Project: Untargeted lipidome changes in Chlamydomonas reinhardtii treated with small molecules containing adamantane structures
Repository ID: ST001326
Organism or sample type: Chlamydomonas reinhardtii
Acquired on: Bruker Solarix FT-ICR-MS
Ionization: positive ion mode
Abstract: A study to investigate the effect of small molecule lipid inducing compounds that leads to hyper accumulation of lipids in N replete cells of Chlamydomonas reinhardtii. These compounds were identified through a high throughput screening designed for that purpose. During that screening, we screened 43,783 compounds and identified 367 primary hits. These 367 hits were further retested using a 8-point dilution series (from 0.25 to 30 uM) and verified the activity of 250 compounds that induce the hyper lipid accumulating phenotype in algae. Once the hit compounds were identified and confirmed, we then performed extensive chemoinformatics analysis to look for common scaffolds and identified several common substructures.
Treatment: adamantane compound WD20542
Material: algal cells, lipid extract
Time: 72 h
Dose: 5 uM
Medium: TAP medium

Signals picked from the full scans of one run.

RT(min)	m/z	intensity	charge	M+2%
28.45	245.537	5.6e7	-	-
28.45	245.542	5.0e7	-	-
28.45	711.557	2.2e7	1	-
28.45	184.150	2.2e7	-	-
28.45	710.434	1.6e7	1	12
28.45	184.146	9.9e6	-	-
28.46	1032.876	3.1e7	1	32
28.46	1032.769	2.3e7	1	29
28.46	1032.669	1.0e7	1	30
28.47	1446.126	8.8e6	1	-
28.48	1006.861	2.6e7	1	27
28.48	184.158	2.2e7	-	-
28.49	710.553	4.6e7	-	-
28.49	738.574	4.1e7	1	4
28.49	762.442	2.7e7	1	-
28.49	1006.761	1.9e7	1	27
28.50	184.150	2.1e7	-	-
28.50	368.331	1.8e7	-	-
28.50	184.146	9.4e6	-	-
28.52	245.548	2.9e7	-	-
28.53	245.864	1.5e7	-	-
28.55	736.457	4.3e7	-	-
28.55	878.759	1.5e7	1	20
28.57	878.716	1.0e7	1	23
28.58	184.161	1.6e7	-	-
28.58	737.366	9.5e6	1	-
28.60	736.524	1.9e8	-	-
28.60	368.307	1.4e8	-	-
28.60	736.510	7.6e7	-	-
28.60	737.670	9.2e6	-	-
28.61	737.443	5.7e7	1	-
28.61	368.284	2.6e7	-	-
28.62	245.551	4.2e7	-	-
28.62	368.335	2.5e7	-	-
28.62	794.618	2.3e7	1	16
28.62	245.864	1.6e7	-	-
28.63	1472.137	2.8e7	1	48
28.65	736.548	2.8e9	-	-
28.65	368.319	1.1e8	-	-
28.65	245.544	1.0e8	-	-
28.66	737.540	3.0e8	1	4
28.66	184.160	1.7e7	-	-
28.66	245.870	8.9e6	-	-
28.67	245.864	1.6e7	-	-
28.69	184.156	2.9e7	-	-
28.69	368.811	1.2e7	-	-
28.70	368.291	3.1e8	-	-
28.70	736.433	2.2e8	-	-
28.70	736.492	2.0e8	-	-
28.70	368.277	1.3e8	2	-
28.70	245.537	1.0e8	-	-
28.70	368.790	5.0e7	-	-
28.70	245.531	5.0e7	-	-
28.70	736.371	4.0e7	-	-
28.70	184.153	1.9e7	-	-
28.72	736.713	9.5e6	-	-
28.74	245.547	3.6e7	-	-
28.74	245.525	2.6e7	-	-
28.74	795.579	1.0e7	-	-
28.74	369.291	8.8e6	-	-
28.76	245.519	2.0e7	-	-
28.77	738.600	3.1e7	-	-
28.77	821.651	1.8e7	1	-
28.78	736.600	3.4e8	-	-
28.80	794.576	2.0e7	-	-
28.80	184.164	1.0e7	-	-
28.81	184.150	3.0e7	-	-
28.81	184.163	1.3e7	-	-
28.81	794.646	9.0e6	-	-
28.82	736.445	1.8e8	-	-
28.84	1472.047	1.5e7	-	-
28.86	737.570	1.1e8	-	-
28.89	737.596	1.2e8	-	-
28.90	821.606	1.5e7	-	-
28.91	369.278	1.0e7	-	-
28.92	736.398	2.7e7	-	-
28.92	736.677	1.7e7	-	-
28.92	368.244	8.9e6	-	-
28.94	736.389	2.2e7	-	-
28.96	736.628	5.0e7	-	-
28.96	368.324	2.9e7	1	-
28.97	736.733	9.9e6	-	-
29.02	736.722	8.9e6	-	-
29.04	737.491	6.1e7	-	-
29.08	738.492	1.5e7	-	-
29.09	368.257	1.2e7	1	-
29.10	736.566	5.8e8	-	-
29.10	736.489	1.1e8	-	-
29.10	245.549	1.8e7	-	-
29.10	368.333	1.3e7	-	-
29.15	710.557	8.8e6	-	-
29.17	245.535	3.1e7	-	-
29.20	368.326	1.3e7	-	-
29.22	368.294	5.0e7	2	-
29.24	736.408	1.8e7	-	-
29.45	245.533	1.1e7	-	-
29.51	736.415	1.2e7	-	-
29.51	368.314	1.1e7	-	-
29.53	736.433	1.3e7	-	-
29.68	762.559	1.3e7	1	22
29.98	737.555	5.1e7	-	-
30.10	762.570	2.7e7	-	-
34.08	764.557	9.1e6	1	-
34.30	765.594	1.1e7	1	-
34.68	738.583	5.8e7	-	-
34.74	764.509	1.5e7	1	-
34.74	765.589	1.2e7	-	-
34.80	764.587	2.4e7	-	-
34.84	764.548	1.1e7	-	-
34.86	796.627	1.0e7	-	-
35.07	739.588	3.4e7	-	-
35.12	738.502	4.4e7	-	-
35.13	369.299	8.8e6	-	-
35.15	369.283	2.4e7	2	-
35.15	739.505	2.1e7	-	-
35.23	738.569	7.1e7	-	-
35.34	740.592	1.1e7	-	-
35.45	765.591	9.6e6	-	-
35.53	739.571	3.0e7	-	-
37.01	738.605	1.2e7	-	-
